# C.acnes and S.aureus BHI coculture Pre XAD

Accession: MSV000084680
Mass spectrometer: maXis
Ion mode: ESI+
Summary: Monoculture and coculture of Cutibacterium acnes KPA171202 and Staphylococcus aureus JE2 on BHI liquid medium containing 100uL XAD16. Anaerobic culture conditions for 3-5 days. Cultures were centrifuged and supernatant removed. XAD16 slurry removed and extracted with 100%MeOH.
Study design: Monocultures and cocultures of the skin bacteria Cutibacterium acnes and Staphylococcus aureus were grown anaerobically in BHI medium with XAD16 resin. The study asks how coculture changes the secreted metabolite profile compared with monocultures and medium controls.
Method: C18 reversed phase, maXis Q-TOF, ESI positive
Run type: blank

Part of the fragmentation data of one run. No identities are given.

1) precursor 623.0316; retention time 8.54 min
> 30 %: 477.9903	540.0059	558.0145	623.0320 | 5–30 %: 287.9496	290.9265	291.9374	329.9571	331.9546	351.9582	353.9568	373.9626	393.9702	413.9772	415.9712	455.9874	457.9837	475.9942	541.0110 | ≤ 5 %: 125.9918	289.9455	309.9512	311.9489	333.9483	395.9688	416.9575	478.9891	559.0195

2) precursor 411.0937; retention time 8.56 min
> 30 %: 411.0920 | 5–30 %: 168.1386	224.0596	225.0440	225.0590	226.0383	227.0406	228.0345	300.0708	302.0510 | ≤ 5 %: 115.0856	156.0147	160.0610	201.1314	229.0452	230.0439	364.1445

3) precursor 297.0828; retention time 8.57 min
> 30 %: 266.9996	283.0294 | 5–30 %: 95.0823	172.0798	225.0437	229.0002	248.9850	265.0221	266.0192	268.0021	281.0550	282.0581	284.0324	285.0224 | ≤ 5 %: 121.1036	167.1056	206.0800	222.1429	223.0228	247.0031	249.9871	268.9963

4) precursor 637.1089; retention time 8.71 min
> 30 %: 637.1065 | 5–30 %: 129.0871	249.2242	252.9566	260.9569	311.3075	321.2478	355.0554	360.0353	361.0370	385.2375	398.0746	566.0753

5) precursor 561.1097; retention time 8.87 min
> 30 %: 561.1088 | 5–30 %: 132.1060	186.1209	215.1373	228.0420	248.0498	262.1060	282.2850	287.0030	292.0606	301.0566	302.2130	315.0806	337.2217	359.0527	475.1872	499.2470	559.3752

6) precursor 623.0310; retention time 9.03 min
> 30 %: 477.9908	540.0068	558.0178	623.0336 | 5–30 %: 289.9445	331.9541	351.9609	353.9556	393.9725	395.9669	413.9779	415.9747	455.9886	457.9853	475.9928	541.0109 | ≤ 5 %: 204.9758	269.9370	274.9323	287.9493	291.9378	333.9517	349.9668	373.9653	478.9845	559.0230

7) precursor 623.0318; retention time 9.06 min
> 30 %: 477.9893	540.0063	558.0167	623.0328 | 5–30 %: 289.9432	331.9542	351.9600	393.9700	413.9767	415.9722	455.9861	457.9815	475.9937	541.0086 | ≤ 5 %: 269.9365	287.9466	290.9262	291.9384	311.9475	329.9576	353.9549	395.9674	411.9808	478.9888	494.0044

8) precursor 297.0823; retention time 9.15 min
> 30 %: 267.0002	283.0311 | 5–30 %: 172.0894	225.0432	226.0381	227.0325	250.1629	265.0191	267.9982	268.9987	281.0525	284.0300	285.0312	295.1710 | ≤ 5 %: 99.0462	127.0814	179.1780	228.0270	231.1191	232.1327	247.0154

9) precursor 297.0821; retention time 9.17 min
> 30 %: 267.0009	283.0322 | 5–30 %: 95.0930	107.0842	109.1030	123.1150	173.0807	200.1714	208.0631	225.0440	227.0401	229.0266	237.1220	247.0148	248.9956	254.1464	255.1254	257.1123	265.0253	268.0042	268.9973	281.0518	282.0573	284.0310	285.0248	295.1101	295.1437	295.2169

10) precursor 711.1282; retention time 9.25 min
> 30 %: 711.1292 | 5–30 %: 135.1174	223.0633	355.0628	357.0657	359.0360	360.0349	361.0201	362.0241	417.0381	693.1139 | ≤ 5 %: 95.0829	114.0732	117.0913	162.0557	179.1057	287.0210	291.1028	345.9787	347.1564	347.9695	356.0918	411.2746	448.2706

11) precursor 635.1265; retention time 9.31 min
> 30 %: 635.1258 | 5–30 %: 223.0657	227.0341	287.0107	299.0568	300.0571	301.0596	356.0742 | ≤ 5 %: 143.0275	225.0556	254.9839	281.0967	286.0052	301.0163	302.0572	337.2382	355.0663	357.0674	360.0337	373.1041	392.2779	417.3216	430.0927	441.3309	633.3807

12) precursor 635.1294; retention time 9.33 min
> 30 %: 635.1291 | 5–30 %: 223.0660	227.0423	287.0036	299.0649	301.0641	356.0778	357.0701	358.0810	361.0228	362.0218	381.2911 | ≤ 5 %: 161.0622	174.9755	207.0832	212.1122	225.0446	225.0621	230.1222	285.0106	300.0727	303.0258	306.1928	344.1210	373.0780	480.4813	590.3278

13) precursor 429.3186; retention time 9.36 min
> 30 %: 429.3194 | 5–30 %: 137.0061	171.0144	182.1272	249.1589 | ≤ 5 %: 96.0895	133.0986	141.1102	143.0488	147.1179	149.1340	152.1091	155.0186	156.0177	169.1542	210.1951	220.1015	221.1621	223.0921	225.0993	271.1407	301.2857	302.1456	311.2920	314.0422	319.2975	387.1985

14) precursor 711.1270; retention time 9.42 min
> 30 %: 711.1270 | 5–30 %: 357.0674	359.0314	708.4963 | ≤ 5 %: 196.0291	200.0847	214.1132	248.0270	267.2879	283.0486	301.0644	304.9541	321.1500	333.2872	340.1576	347.9792	351.1855	355.0724	361.0344	362.0335	415.0379	416.0407	417.0311	438.2060	462.9583	623.0364	693.1088	707.4693

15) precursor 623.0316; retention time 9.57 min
> 30 %: 477.9908	540.0070	558.0175	623.0314 | 5–30 %: 269.9385	289.9437	331.9541	351.9603	353.9552	393.9710	413.9776	415.9733	455.9874	457.9859	475.9939	541.0080 | ≤ 5 %: 287.9464	290.9283	291.9401	329.9596	333.9511	349.9653	352.9465	373.9670	395.9669	478.9856	559.0195

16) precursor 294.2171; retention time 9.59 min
> 30 %: 249.1618	294.2186 | 5–30 %: 119.0589	125.0695	125.1079	137.0730	145.1043	162.0903	164.1058	165.1370	171.1010	189.0519	210.0995	221.1631	228.0757	236.0243	247.1394	248.1492	250.1603	279.1165	292.2073

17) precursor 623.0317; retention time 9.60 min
> 30 %: 477.9892	540.0057	558.0165	623.0319 | 5–30 %: 289.9431	291.9411	331.9547	333.9507	351.9615	353.9553	393.9701	413.9771	415.9726	455.9879	457.9818	475.9933	541.0085 | ≤ 5 %: 269.9362	287.9488	290.9262	292.9264	309.9498	329.9593	373.9662	391.9749	395.9698	478.9903	559.0179

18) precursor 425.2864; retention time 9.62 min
> 30 %: 425.2862 | 5–30 %: 119.0893	203.0950	217.0844 | ≤ 5 %: 107.0879	129.0518	132.1017	133.1006	135.1200	137.1331	149.1380	159.1163	172.0217	297.1362	324.3190

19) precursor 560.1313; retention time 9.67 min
> 30 %: 560.1332 | 5–30 %: 223.0621	224.0651	225.0592	226.0460	227.0413	228.0424	286.0102	287.0069	288.0067	299.0587	300.0667	301.0586	302.0615	356.0669	357.0632	358.0703	359.0677 | ≤ 5 %: 167.0568	229.0408	284.0447	285.0095	289.0032	303.0604	305.0235	306.0152	351.1957	375.0995

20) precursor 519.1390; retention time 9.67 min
> 30 %: 149.0446	167.0570	299.0615	344.9767 | 5–30 %: 168.0562	221.0878	223.0658	225.0417	227.0455	239.0995	240.0978	268.0065	281.0540	283.0327	285.0247	300.0615	301.0593	342.9890	345.9767	359.0265	415.0405	517.3745 | ≤ 5 %: 284.0278	299.1089	341.0204	346.9707	360.0223	385.3582

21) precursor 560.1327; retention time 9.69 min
> 30 %: 560.1295 | 5–30 %: 223.0621	225.0541	226.0402	226.0611	227.0423	229.0406	286.0093	287.0064	299.0670	300.0621	301.0600	356.0728	357.0695	359.0682 | ≤ 5 %: 228.0410	283.0484	285.0189	288.0083	289.0059	302.0580	303.0570	304.0556	305.0228	307.0300	358.0684	518.2836	557.3630

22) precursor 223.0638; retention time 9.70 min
> 30 %: 95.0603	112.0511	120.0567	124.0523	125.0982	135.0635	139.0797	153.0000	155.1282	155.9772	169.0365	178.9951	180.1021	191.0061	196.0466	198.1341	207.0352	207.1039	209.0137

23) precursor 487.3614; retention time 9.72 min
> 30 %: 487.3623 | 5–30 %: 109.1007	211.0293	229.0225	273.1008	426.3493	444.3615 | ≤ 5 %: 155.0702	312.1961	485.2279

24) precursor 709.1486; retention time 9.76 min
> 30 %: 709.1534 | 5–30 %: 132.0950	220.9702	223.0646	225.0476	226.0560	227.0395	257.0849	259.1749	271.9804	279.1543	283.0468	286.0107	287.0148	299.0650	300.0632	301.0538	302.0594	357.0665	358.0657	359.0219	361.0194	373.0837	429.0981	432.0961	552.3377	707.4212	707.5013

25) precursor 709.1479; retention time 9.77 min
> 30 %: 709.1499 | 5–30 %: 223.0672	224.0646	225.0444	226.0621	299.0645	300.0642	301.0607	302.0538	355.0753	356.0676	357.0647	359.0261	360.0233	361.0254	373.0973	375.0862 | ≤ 5 %: 167.0564	184.0761	227.0410	228.0470	283.0529	318.9948	357.1069	359.0664	362.0415	405.0277	593.6349

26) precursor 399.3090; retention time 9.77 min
> 30 %: 399.3079 | 5–30 %: 223.1165	292.1732	336.2258	397.2458 | ≤ 5 %: 118.0838	128.0729	133.1079	181.0661	195.1002	277.1422	337.2385	362.2186

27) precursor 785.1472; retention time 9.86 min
> 30 %: 785.1436 | 5–30 %: 124.0880	125.0821	184.0777	223.0622	286.0166	287.0135	343.0198	355.0687	359.0303	360.0376	371.1054	415.0299	416.0416 | ≤ 5 %: 149.0499	227.0220	299.0583	343.1417	344.9710	346.9786	356.0729	357.0411	357.0681	361.0341	372.1012	417.0298	419.0337	607.3875

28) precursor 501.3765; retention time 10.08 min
> 30 %: 501.3750 | 5–30 %: 461.2726	462.2789	485.3085 | ≤ 5 %: 98.0682	125.0988	155.0481	171.0290	172.9955	201.1655	247.0498	295.1461	319.1353	374.1629

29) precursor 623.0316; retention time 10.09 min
> 30 %: 477.9885	540.0056	558.0157	623.0319 | 5–30 %: 289.9437	331.9534	351.9602	353.9553	393.9688	413.9757	415.9724	455.9859	457.9834	475.9926	541.0063 | ≤ 5 %: 125.9906	269.9363	290.9266	291.9377	329.9580	373.9620	478.9865	559.0222

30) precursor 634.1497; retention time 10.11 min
> 30 %: 301.0599	634.1495 | 5–30 %: 223.0629	224.0631	225.0438	225.0623	226.0480	227.0424	285.0088	286.0096	287.0075	288.0077	299.0606	300.0603	302.0594	303.0591	305.0187	355.0688	356.0708	357.0679	358.0687	359.0311	359.0646	360.0297	361.0283	362.0268	363.0229	374.0978

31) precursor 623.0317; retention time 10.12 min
> 30 %: 477.9891	540.0054	623.0318 | 5–30 %: 289.9430	331.9534	351.9608	393.9712	413.9773	415.9725	455.9874	457.9825	475.9941	541.0093	558.0163 | ≤ 5 %: 287.9470	353.9553	373.9666	478.9884	559.0184

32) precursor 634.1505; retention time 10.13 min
> 30 %: 357.0659	634.1508 | 5–30 %: 167.0548	223.0656	224.0643	225.0450	225.0614	226.0456	227.0423	285.0083	286.0099	287.0076	288.0077	299.0623	300.0611	301.0594	302.0606	305.0187	355.0710	356.0727	358.0682	359.0680	360.0300	361.0247	362.0244	373.1041	374.0976	376.0791

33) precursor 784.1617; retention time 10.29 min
> 30 %: 784.1649 | 5–30 %: 123.0581	225.0479	268.9742	299.0639	301.0574	309.2955	335.1182	343.0217	355.0663	356.0742	357.0633	358.0610	360.0270	361.0284	366.0267	374.0920	378.3417	431.0913	433.0782	448.1161	495.2543	551.3370	607.3848

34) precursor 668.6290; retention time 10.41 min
> 30 %: 281.2935	282.2796	299.3057 | 5–30 %: 283.2823	300.3093	537.5365 | ≤ 5 %: 132.1015	136.0617	158.9781	204.0892	209.1275	219.0991	219.1795	310.3140	327.3311	367.1382	395.2725	420.3438	519.5226	538.5336	559.5276

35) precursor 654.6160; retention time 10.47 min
> 30 %: 282.2783	299.3042 | 5–30 %: 281.2933	283.2822	300.3080	537.5339	538.5388	651.5401 | ≤ 5 %: 116.1083	132.0970	139.1142	163.1065	301.1467	444.1577

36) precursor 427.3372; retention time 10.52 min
> 30 %: 427.3383 | 5–30 %: 132.1056	171.0112	182.1316	187.1299	230.2442	311.2963	339.1543	425.2366	425.2876

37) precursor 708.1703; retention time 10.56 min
> 30 %: 357.0674	708.1683 | 5–30 %: 167.0547	223.0612	224.0633	225.0560	227.0395	285.0086	286.0100	287.0093	299.0604	300.0605	301.0603	302.0613	355.0683	356.0691	358.0677	359.0294	359.0653	360.0258	361.0239	362.0284	363.0198	372.1030	373.0924	374.0969	431.0863	432.0836

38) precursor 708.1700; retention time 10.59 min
> 30 %: 356.0714	357.0681	708.1740 | 5–30 %: 167.0565	223.0637	224.0638	225.0479	226.0482	227.0409	285.0078	286.0085	287.0071	299.0627	300.0652	301.0596	302.0612	303.0547	355.0695	358.0690	359.0289	359.0671	360.0295	361.0288	362.0272	363.0233	373.0967	375.0850	431.0873

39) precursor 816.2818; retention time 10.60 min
> 30 %: 132.1022 | 5–30 %: 133.1043	167.0523	223.0664	224.0662	225.0472	299.0641	355.0695	356.0661	359.0228	360.0261	373.0789	429.0896 | ≤ 5 %: 227.0424	239.0912	285.0045	287.0055	301.0747	303.0132	308.1624	341.0226	362.0226	371.0962	372.0970	430.0809	431.0937	445.1346	446.1192

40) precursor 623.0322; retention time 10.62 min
> 30 %: 477.9897	540.0074	558.0179	623.0338 | 5–30 %: 289.9451	331.9539	351.9642	353.9538	393.9720	395.9639	413.9774	415.9741	455.9870	457.9825	475.9935	478.9883	541.0108 | ≤ 5 %: 125.9922	269.9383	291.9392	352.9484

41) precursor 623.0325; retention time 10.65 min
> 30 %: 477.9903	540.0047	558.0140	623.0310 | 5–30 %: 125.9919	269.9380	289.9423	290.9276	331.9544	351.9596	353.9566	373.9659	393.9702	413.9769	415.9722	455.9856	457.9840	475.9930	541.0062 | ≤ 5 %: 247.9333	274.9318	287.9502	311.9467	333.9446	395.9672	414.9644	476.9951	559.0176

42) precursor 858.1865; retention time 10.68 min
> 30 %: 299.0617	355.0728	356.0687	357.0699	858.1880 | 5–30 %: 223.0634	225.0422	239.0950	285.0175	301.0576	302.0602	358.0628	359.0284	360.0190	362.0314	363.0464	367.2694	429.0869	433.0857

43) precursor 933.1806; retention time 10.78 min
> 30 %: 933.1924 | 5–30 %: 225.0412	299.0664	301.0738	355.0716	356.0777	357.0697	359.0226	360.0333	415.0354	416.0338	417.0335	493.0095

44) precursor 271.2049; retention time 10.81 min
> 30 %: 140.1057	168.0997	225.1575	226.1413 | 5–30 %: 124.0802	126.0900	131.0741	141.0898	148.0840	150.0951	159.0871	161.1013	167.0701	167.1173	169.0835	182.1198	183.1138	201.1137	207.1517	208.1500	210.1102	212.1321	224.1263	227.1713	228.1208	228.1719	254.2495	271.2051

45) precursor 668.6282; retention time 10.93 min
> 30 %: 282.2794	299.3062 | 5–30 %: 114.0915	281.2972	283.2812	300.3086	311.3000	537.5276	538.5377 | ≤ 5 %: 118.0839	211.0959	282.0043	310.3068	341.2750	624.3282	661.5015

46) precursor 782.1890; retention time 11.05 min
> 30 %: 357.0697	782.1891 | 5–30 %: 167.0555	223.0636	224.0636	225.0629	227.0414	285.0094	287.0082	299.0648	300.0655	301.0605	302.0605	355.0700	356.0732	358.0683	359.0302	359.0667	360.0315	361.0264	362.0309	371.1048	372.1002	373.0940	430.0975	431.0876	432.0891 | ≤ 5 %: 375.0930

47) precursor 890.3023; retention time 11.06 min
> 30 %: 132.1017 | 5–30 %: 133.1055	223.0652	299.0638	355.0742	359.0315	429.0907 | ≤ 5 %: 132.9859	167.0531	224.0751	284.9995	341.0218	356.0719	357.0751	371.0948	372.1042	373.2172	417.0444	418.9944	430.0851	446.1170	505.1172

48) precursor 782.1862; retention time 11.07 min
> 30 %: 357.0694	782.1894 | 5–30 %: 167.0550	223.0640	224.0643	225.0592	227.0445	285.0085	286.0078	287.0081	299.0634	300.0639	301.0591	302.0615	355.0713	356.0722	358.0712	359.0313	359.0606	360.0279	361.0258	362.0228	371.1023	372.1045	373.0975	374.0939	430.0895	431.0892

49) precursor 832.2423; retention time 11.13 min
> 30 %: 167.0558	239.0947	299.0611	355.0696	356.0707	359.0268 | 5–30 %: 168.0623	221.0849	225.0431	226.0451	240.0935	241.0931	281.0488	285.0089	300.0673	301.0581	313.1208	344.9765	357.0635	360.0257	373.0802	375.0791	415.0362	416.0325	417.0335	418.0355	418.9941	429.0918

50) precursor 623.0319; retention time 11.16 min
> 30 %: 477.9910	540.0065	623.0308 | 5–30 %: 125.9916	289.9439	290.9263	292.9219	331.9557	333.9489	351.9580	393.9723	413.9771	415.9709	455.9908	475.9920	478.9863	541.0082	558.0151 | ≤ 5 %: 168.0018	204.9758	287.9468	329.9595	352.9512	353.9523	373.9630	414.9588	457.9824	542.0086

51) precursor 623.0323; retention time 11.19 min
> 30 %: 477.9887	540.0073	558.0201	623.0306 | 5–30 %: 245.9364	267.9425	269.9372	287.9458	289.9436	290.9248	309.9523	331.9567	351.9588	353.9569	393.9709	395.9645	411.9778	413.9775	415.9737	455.9862	475.9948	478.9790	541.0076	559.0264 | ≤ 5 %: 311.9475	329.9543	333.9505	416.9832
